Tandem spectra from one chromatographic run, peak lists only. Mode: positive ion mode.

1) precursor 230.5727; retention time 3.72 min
105.034=1000
215.023=630
149.060=526
197.013=429
179.002=260
160.991=133
95.049=106
106.038=84
150.064=71
77.039=70

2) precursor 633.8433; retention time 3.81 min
633.843=1000
630.332=656
630.835=652
631.336=335
344.175=244
437.238=157
133.087=148
631.838=128
393.211=128
481.264=116

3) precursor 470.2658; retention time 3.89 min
345.182=1000
470.267=451
346.185=221
166.087=141
344.174=122
180.102=101
156.077=95
126.092=61
285.160=56
110.071=50

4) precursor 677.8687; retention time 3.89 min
677.869=1000
674.359=504
674.860=503
675.362=243
133.086=179
481.263=144
437.237=132
89.060=122
393.211=107
349.184=99

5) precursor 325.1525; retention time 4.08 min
144.081=1000
137.061=463
323.187=327
123.044=216
145.083=145
126.091=116
138.063=115
125.082=100
105.071=85
147.046=77

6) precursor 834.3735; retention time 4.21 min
180.103=1000
303.172=249
530.197=185
181.106=115
305.187=108
531.200=59
304.174=48

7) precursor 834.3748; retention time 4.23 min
180.102=1000
530.196=187
305.187=134
181.106=118
531.199=62
303.171=40

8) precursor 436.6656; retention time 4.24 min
180.102=1000
434.225=219
209.079=133
434.165=127
181.106=95
213.112=85
157.090=84
126.092=77
419.251=73
399.203=62

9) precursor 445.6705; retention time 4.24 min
180.102=1000
323.177=445
160.097=390
172.133=173
233.078=153
443.262=129
322.167=125
443.214=116
142.087=111
123.080=102

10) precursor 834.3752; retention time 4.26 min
180.103=1000
530.197=157
305.188=131
181.106=116
531.200=54

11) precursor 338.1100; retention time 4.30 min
336.188=1000
335.182=405
204.048=180
290.214=148
338.112=100
336.254=67
159.118=62
182.118=57
93.071=52
122.096=52

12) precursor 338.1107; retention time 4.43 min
144.082=1000
137.060=272
336.188=108
145.084=106
180.105=47
338.111=47
192.105=34
197.013=34
143.074=32
215.025=32

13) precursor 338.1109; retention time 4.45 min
144.082=1000
137.061=239
145.085=135
336.190=78
335.187=42
336.257=40
338.109=38
138.062=35
131.088=32

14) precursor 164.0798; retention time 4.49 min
105.035=1000
95.050=351
77.039=171
106.039=121

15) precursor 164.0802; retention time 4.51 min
105.035=1000
95.050=216
77.039=176
106.037=110

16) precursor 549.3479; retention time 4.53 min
300.185=1000
299.178=958
549.348=401
301.190=256
425.270=237
424.262=196
426.277=120
547.332=97
423.254=35
422.249=33

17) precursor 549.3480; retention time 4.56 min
300.186=1000
299.179=804
549.348=308
425.270=210
301.189=203
424.264=127
547.334=70
426.275=61

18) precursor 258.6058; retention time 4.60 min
105.034=1000
163.077=461
215.026=354
197.014=322
179.004=159
106.038=87
160.992=77
164.080=52
95.050=45
162.114=36

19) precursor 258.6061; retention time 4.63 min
105.034=1000
163.077=405
215.026=246
197.014=172
179.003=101
106.038=93
95.049=53
164.079=52
160.994=51

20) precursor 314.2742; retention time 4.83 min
142.161=1000
154.125=607
172.136=344
149.062=92
143.164=74
109.103=71
105.035=44
155.128=41
296.264=35
83.087=32

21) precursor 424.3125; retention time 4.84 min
353.253=1000
243.142=327
335.242=277
371.264=273
307.247=271
354.256=266
213.167=145
369.248=136
245.158=114
271.174=110

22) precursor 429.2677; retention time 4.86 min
429.268=1000
427.251=114
353.253=53
354.258=21
355.260=17
409.211=17
227.132=16
125.099=13
371.264=13
399.746=13

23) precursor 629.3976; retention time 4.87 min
417.254=1000
408.249=861
353.253=854
629.398=670
417.757=588
399.244=579
426.260=508
408.751=487
435.264=473
434.258=397

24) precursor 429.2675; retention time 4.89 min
429.268=1000
427.251=106
353.253=48
354.257=21
355.260=18
409.212=17
399.244=17
399.746=14
408.753=12
335.241=11

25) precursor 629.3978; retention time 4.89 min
417.254=1000
353.253=887
408.249=834
629.398=696
399.244=631
417.756=607
408.751=496
426.260=453
435.264=448
399.747=360

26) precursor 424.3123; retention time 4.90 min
353.253=1000
243.142=336
307.247=335
354.256=280
371.264=278
335.242=251
213.168=200
389.275=107
245.157=103
369.248=102

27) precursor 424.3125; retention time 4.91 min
353.253=1000
307.247=400
243.142=367
354.256=274
335.242=264
371.265=237
213.167=219
245.157=105
308.250=104
147.119=102

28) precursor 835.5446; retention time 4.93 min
429.268=1000
430.272=272
427.250=103
180.105=85
431.275=56
533.352=55
407.285=48
353.250=48
389.278=46
545.326=42

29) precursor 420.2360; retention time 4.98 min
295.149=1000
166.089=296
296.152=221
130.067=189
180.105=91
280.126=33

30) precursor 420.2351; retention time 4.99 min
295.150=1000
166.089=293
296.153=222
130.067=200
180.105=93
280.124=35
167.092=32

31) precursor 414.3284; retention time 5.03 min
242.216=1000
272.191=894
414.328=209
243.220=173
224.205=162
273.195=148
137.099=100
236.170=85
112.077=81
228.199=81

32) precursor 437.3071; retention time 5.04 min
435.279=1000
437.307=321
141.068=281
123.057=133
397.278=98
130.069=51
121.104=42
249.146=34
159.120=31
398.285=30

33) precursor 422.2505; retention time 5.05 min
130.067=1000
168.105=313
180.105=294
295.149=130
131.071=99
293.192=72
108.083=50
385.317=44
419.246=39
169.108=37

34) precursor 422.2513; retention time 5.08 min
130.067=1000
168.105=349
180.105=248
131.071=112
293.192=81
385.317=56
169.109=44
108.083=41
419.250=36
150.094=32

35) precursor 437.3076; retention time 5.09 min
437.310=1000
141.068=825
435.279=763
123.057=438
397.279=111
419.299=104
142.071=73
385.318=66
285.222=59
418.339=46

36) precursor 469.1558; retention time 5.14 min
469.155=1000
371.266=950
355.270=500
353.254=261
372.269=214
356.274=153
373.278=116
335.242=113
467.273=90
128.146=78

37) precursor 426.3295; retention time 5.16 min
355.271=1000
356.274=285
371.266=146
373.281=91
245.158=74
213.168=73
353.255=57
337.259=47
159.120=46
199.152=45

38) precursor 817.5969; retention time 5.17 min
355.271=1000
373.282=604
356.274=272
374.285=172
371.266=54
337.260=40
357.277=32

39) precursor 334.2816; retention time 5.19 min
334.282=1000
80.051=134
149.063=16
97.103=7
81.054=6
105.036=5

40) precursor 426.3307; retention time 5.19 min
355.271=1000
356.274=301
373.282=88
213.169=68
245.160=68
337.260=46
159.120=45
147.120=42
227.185=42
411.231=42

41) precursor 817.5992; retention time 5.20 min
355.271=1000
373.282=609
356.275=273
374.286=175
337.260=40
357.278=33

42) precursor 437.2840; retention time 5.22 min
435.282=1000
139.053=228
355.270=191
141.068=109
381.322=70
434.340=62
418.341=60
356.275=60
434.304=59
121.042=54

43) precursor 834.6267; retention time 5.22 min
355.271=1000
373.282=958
431.286=599
426.331=307
356.274=261
374.286=259
391.293=89
427.334=87
432.290=65
449.297=37

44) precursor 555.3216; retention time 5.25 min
555.321=1000
180.106=287
553.305=272
553.343=264
85.031=255
413.242=200
333.214=189
493.203=176
529.227=158
130.089=156

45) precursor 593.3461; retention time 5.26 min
180.106=1000
303.177=437
181.109=113
304.181=80
343.174=79
344.179=58
468.259=55
124.078=53
470.274=44

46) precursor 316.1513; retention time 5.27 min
149.063=1000
180.106=992
105.036=369
240.060=332
224.063=207
222.050=192
242.075=170
258.072=155
124.078=150
150.068=150

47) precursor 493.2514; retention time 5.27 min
493.251=1000
491.307=107
249.114=52
180.106=44
490.352=27
490.298=26
357.286=25
465.266=21
305.142=17
165.095=16

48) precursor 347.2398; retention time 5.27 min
285.203=1000
180.106=613
284.206=511
345.223=368
347.238=323
146.063=321
219.083=304
147.060=213
206.073=201
286.207=172

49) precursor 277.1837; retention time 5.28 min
277.183=1000
147.119=142
234.960=131
105.073=127
95.087=124
193.044=107
144.068=88
79.055=80
107.089=79
93.071=78

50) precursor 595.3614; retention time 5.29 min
180.106=1000
303.177=381
181.110=122
304.181=75
470.275=59
124.078=43
305.192=34
343.173=32

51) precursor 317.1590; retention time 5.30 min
180.106=1000
149.063=653
240.060=290
105.036=245
242.075=216
224.065=170
222.050=143
80.051=141
258.070=125
124.078=91

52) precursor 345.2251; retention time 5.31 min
285.203=1000
345.226=527
284.208=502
180.106=426
146.063=393
219.081=251
147.059=224
206.074=209
286.207=183
161.074=162

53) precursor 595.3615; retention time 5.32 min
180.106=1000
303.178=349
181.109=122
304.181=69
470.276=60
124.078=41
305.192=36

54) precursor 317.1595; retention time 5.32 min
180.106=1000
149.063=428
242.076=269
240.060=232
224.064=194
80.051=193
105.036=177
258.071=139
222.049=126
181.108=107

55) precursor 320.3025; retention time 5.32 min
320.303=1000
80.051=128
180.107=78
242.075=29
224.064=25
181.109=17
206.055=11
81.054=7
83.088=6
97.104=6

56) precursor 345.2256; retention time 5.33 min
285.203=1000
180.106=415
284.208=403
345.224=391
146.063=333
219.081=220
206.073=175
286.207=174
147.060=164
184.079=160

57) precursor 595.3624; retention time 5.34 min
180.106=1000
303.178=201
181.110=119
305.193=60
304.181=41
470.276=30

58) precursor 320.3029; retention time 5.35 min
320.303=1000
180.106=147
80.051=132
242.076=67
224.064=50
206.054=31
181.110=17
138.095=16
120.084=12
121.090=11

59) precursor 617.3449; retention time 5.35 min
315.176=1000
202.089=773
180.106=566
313.160=534
327.176=323
325.160=283
617.345=190
316.179=154
148.077=137
367.163=137

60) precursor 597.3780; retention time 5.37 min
180.106=1000
181.110=133
303.178=123
305.193=66

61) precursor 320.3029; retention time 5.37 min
320.303=1000
180.107=162
80.051=134
242.076=79
224.065=64
206.055=36
181.111=16
138.094=14
121.090=13
120.082=12

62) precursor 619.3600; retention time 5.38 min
315.176=1000
202.089=651
327.175=337
180.106=270
313.160=264
619.360=260
316.179=199
148.077=146
325.160=128
617.343=126

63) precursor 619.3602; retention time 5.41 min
315.176=1000
202.089=598
327.176=304
619.361=231
316.179=182
313.160=175
148.076=144
180.107=122
617.345=107
325.160=101

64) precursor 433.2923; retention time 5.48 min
137.049=1000
136.065=242
415.282=105
133.068=81
138.052=79
413.315=73
431.257=32
416.285=31

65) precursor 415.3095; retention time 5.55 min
415.313=1000
357.290=188
413.293=180
147.121=84
135.120=75
161.135=59
327.242=55
119.089=50
95.087=50
145.106=46

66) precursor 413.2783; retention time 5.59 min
413.278=1000
401.766=45
355.274=44
392.761=41
411.233=23
401.266=23
392.259=21
356.277=19
309.268=17
215.187=14

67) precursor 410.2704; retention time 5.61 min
309.267=1000
355.274=833
145.105=318
337.263=263
310.271=207
356.277=205
373.285=195
215.186=169
392.260=162
401.265=161

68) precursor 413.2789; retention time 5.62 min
413.279=1000
401.767=47
355.273=36
392.762=34
411.234=26
356.277=23
401.265=21
392.261=21
215.186=17
309.267=16

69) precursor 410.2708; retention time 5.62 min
309.267=1000
355.275=886
145.106=318
337.263=278
373.286=249
310.271=213
215.186=211
356.278=202
401.265=193
392.261=168

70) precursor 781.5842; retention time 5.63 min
373.285=1000
355.274=802
391.297=467
309.267=436
374.289=289
356.278=220
337.263=171
392.300=135
310.271=108
338.266=47

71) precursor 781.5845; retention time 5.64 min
373.286=1000
355.275=823
309.268=461
391.297=456
374.289=286
356.278=221
337.263=182
392.300=133
310.271=115
338.267=51

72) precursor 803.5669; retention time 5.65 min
413.279=1000
414.283=273
605.415=154
605.917=140
410.271=86
606.418=63
373.285=54
401.265=52
410.773=47
415.286=42

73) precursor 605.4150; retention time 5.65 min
401.265=1000
410.271=641
401.767=634
392.260=581
355.275=434
410.772=371
392.762=331
309.267=281
605.415=260
447.255=216

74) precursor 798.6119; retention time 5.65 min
413.279=1000
391.296=679
373.285=562
355.274=266
605.415=264
605.917=207
392.300=195
410.271=151
374.289=150
411.265=136

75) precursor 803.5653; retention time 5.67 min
413.278=1000
411.263=485
414.282=287
412.266=174
415.285=39
431.290=36

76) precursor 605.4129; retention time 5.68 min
409.263=1000
426.267=876
445.240=579
418.267=577
400.257=486
401.265=458
409.764=456
426.768=420
355.275=337
410.269=307

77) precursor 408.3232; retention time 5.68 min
325.262=1000
371.268=652
309.267=562
355.273=509
147.121=434
353.258=385
145.106=376
326.266=217
199.153=204
213.171=182

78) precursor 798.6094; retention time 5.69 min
411.263=1000
413.278=367
412.267=231
371.269=140
389.280=100
391.297=86
373.283=71
414.282=61
372.273=52
390.283=41

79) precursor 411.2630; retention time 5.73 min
411.263=1000
119.089=142
409.268=49
355.272=37
135.084=28
147.120=26
409.231=24
371.219=23
159.122=22
95.088=20

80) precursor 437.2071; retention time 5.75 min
437.207=1000
435.283=254
297.251=40
371.224=31
434.271=29
159.122=25
125.098=25
147.123=22
133.105=21
353.215=20

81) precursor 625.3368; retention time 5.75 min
625.338=1000
622.047=485
437.228=290
623.051=119
211.101=85
438.231=80
540.023=59
227.135=56
623.354=27
623.379=26

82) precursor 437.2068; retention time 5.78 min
437.207=1000
435.284=219
371.224=43
303.131=33
109.104=24
353.213=23
297.252=22
434.271=19
369.207=17
125.100=15

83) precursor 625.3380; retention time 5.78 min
625.339=1000
622.048=399
437.228=281
623.049=95
211.101=82
438.232=68
540.022=53
227.135=52
125.099=22
189.118=20

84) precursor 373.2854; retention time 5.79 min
268.272=1000
371.288=557
355.274=358
159.122=199
269.275=189
133.105=172
145.106=161
119.088=146
147.122=125
353.211=123

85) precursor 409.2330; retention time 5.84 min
409.234=1000
357.290=421
112.079=330
407.254=227
209.085=202
121.105=200
135.122=162
149.138=161
161.137=149
358.294=138

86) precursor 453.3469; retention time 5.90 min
357.291=1000
449.273=914
431.262=419
358.294=307
450.277=304
413.252=159
161.138=157
451.279=137
175.154=130
432.264=104

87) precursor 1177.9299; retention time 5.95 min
357.293=1000
358.296=260
375.304=189
785.623=148
786.626=79
339.282=51
376.308=50
359.300=33

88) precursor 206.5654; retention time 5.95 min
197.020=1000
105.038=902
179.008=531
160.998=290
95.052=243
77.042=172
117.005=77
106.041=74
180.015=73
184.010=46

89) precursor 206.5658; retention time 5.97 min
105.038=1000
197.020=966
179.008=539
160.998=418
95.053=325
77.041=183
117.006=167
56.968=106
106.041=94
180.015=89

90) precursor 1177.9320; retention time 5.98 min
357.294=1000
358.297=276
375.305=205
785.624=165
786.627=89
339.282=54
376.308=53
359.300=33
767.612=31

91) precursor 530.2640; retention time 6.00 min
334.111=1000
149.066=425
105.037=240
475.126=218
493.136=145
335.113=102
371.096=86
389.106=73
476.130=63
285.077=55

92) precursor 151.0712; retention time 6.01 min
105.039=1000
95.053=307
77.042=247
149.065=173
106.043=114

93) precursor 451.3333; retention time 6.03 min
355.277=1000
337.266=562
311.269=247
356.281=237
149.066=216
338.268=205
289.227=199
373.287=197
357.291=182
449.305=136

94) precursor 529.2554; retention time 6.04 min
334.111=1000
149.065=888
105.037=459
373.241=347
475.125=271
326.177=185
493.134=179
371.094=147
355.231=141
527.352=131

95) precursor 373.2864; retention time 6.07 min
149.065=1000
105.037=257
371.289=156
355.228=127
150.068=74
355.275=67
245.079=60
213.174=51
337.220=50
263.088=49

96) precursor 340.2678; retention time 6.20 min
338.121=1000
105.038=586
340.266=573
163.083=489
95.088=239
338.249=230
197.020=166
337.230=116
213.083=111
133.107=97

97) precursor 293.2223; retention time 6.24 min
151.117=1000
95.053=350
293.223=245
95.090=176
149.102=142
93.074=109
145.107=107
163.117=107
117.074=90
291.207=87

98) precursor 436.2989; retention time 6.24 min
264.280=1000
405.177=921
423.189=696
433.274=542
436.295=470
383.345=417
133.107=386
406.184=374
434.275=371
180.996=370

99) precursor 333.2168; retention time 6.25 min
149.066=1000
105.037=428
150.069=163
333.214=54
247.095=36
106.042=31

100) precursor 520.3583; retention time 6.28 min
184.081=1000
520.358=277
104.111=214
517.333=81
517.375=58
125.004=56
185.085=52
518.341=50
86.100=48
502.349=41

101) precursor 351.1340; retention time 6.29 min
351.133=1000
349.209=158
311.205=126
105.037=109
349.245=104
247.097=104
329.211=92
165.098=73
109.104=70
166.095=63

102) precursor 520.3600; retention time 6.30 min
184.081=1000
104.111=270
520.360=238
517.338=155
518.337=83
185.083=72
125.004=55
86.100=52
502.348=48
261.157=36

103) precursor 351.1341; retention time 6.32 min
351.135=1000
349.212=135
165.096=121
311.201=116
277.145=75
349.247=72
329.213=69
81.073=52
149.065=52
247.096=43

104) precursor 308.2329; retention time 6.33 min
193.130=1000
164.115=213
192.145=126
194.132=107
123.049=99
290.226=83
270.194=81
207.146=79
291.290=74
179.116=60

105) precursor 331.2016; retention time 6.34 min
149.065=1000
105.037=260
163.082=141
331.204=140
119.053=120
150.069=113
329.217=47
95.089=44
106.041=37
311.205=35

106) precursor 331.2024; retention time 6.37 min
149.065=1000
105.038=294
331.201=248
150.069=156
329.212=85
163.080=82
311.201=82
119.054=74
95.090=33

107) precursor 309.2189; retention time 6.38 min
193.131=1000
165.098=754
179.115=173
123.048=139
194.134=122
166.102=105
263.212=47
291.208=35
95.089=32

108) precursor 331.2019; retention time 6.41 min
149.066=1000
105.038=398
331.202=242
329.214=145
311.201=136
150.069=135
282.042=76
95.090=54
312.203=46
222.021=42

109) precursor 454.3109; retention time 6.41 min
313.287=1000
314.291=246
282.291=157
155.016=61
452.297=45
85.104=44
283.294=43
405.177=36
451.320=31

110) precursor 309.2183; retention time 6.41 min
165.098=1000
193.131=377
179.114=260
123.047=117
293.191=91
166.102=87
151.119=62
307.201=60
263.215=52
93.072=49

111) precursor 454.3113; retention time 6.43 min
313.287=1000
314.291=262
282.291=170
155.017=59
283.297=41
451.290=41
452.292=38
405.178=34
173.028=33
95.089=32

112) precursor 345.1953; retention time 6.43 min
345.196=1000
105.037=844
163.082=663
289.129=447
233.064=156
137.068=116
95.090=106
311.201=77
329.210=73
123.121=65

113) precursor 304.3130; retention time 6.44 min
91.058=1000
304.311=903
212.246=854
288.209=296
213.248=136
92.061=103
260.210=94
163.084=88
81.073=64
95.089=56

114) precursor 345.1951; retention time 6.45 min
345.195=1000
105.037=854
163.081=727
289.128=521
233.069=202
137.065=114
215.056=108
164.085=107
291.112=92
106.039=84

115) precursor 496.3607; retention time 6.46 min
184.081=1000
104.111=239
496.361=197
185.085=69
313.288=60
125.005=51
478.349=50
86.100=31

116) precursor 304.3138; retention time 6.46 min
91.058=1000
212.246=903
304.313=811
288.207=199
213.250=97
92.061=81
95.089=61
189.053=41
105.037=41
136.121=41

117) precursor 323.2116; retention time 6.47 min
137.006=1000
138.984=141
156.996=139
155.015=128
223.086=83
147.126=73
245.077=61
179.092=60
98.990=60
211.083=55

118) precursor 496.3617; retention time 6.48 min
184.082=1000
104.111=261
496.362=193
185.085=72
125.005=66
313.289=56
86.100=39
478.350=36

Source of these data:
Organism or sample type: Homo sapiens
MS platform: impact
Clinical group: type 1 diabetes
Extract: methanol-water (1:1)
Method: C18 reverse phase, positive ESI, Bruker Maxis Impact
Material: feces
Title: SEED Grants - - Fecal
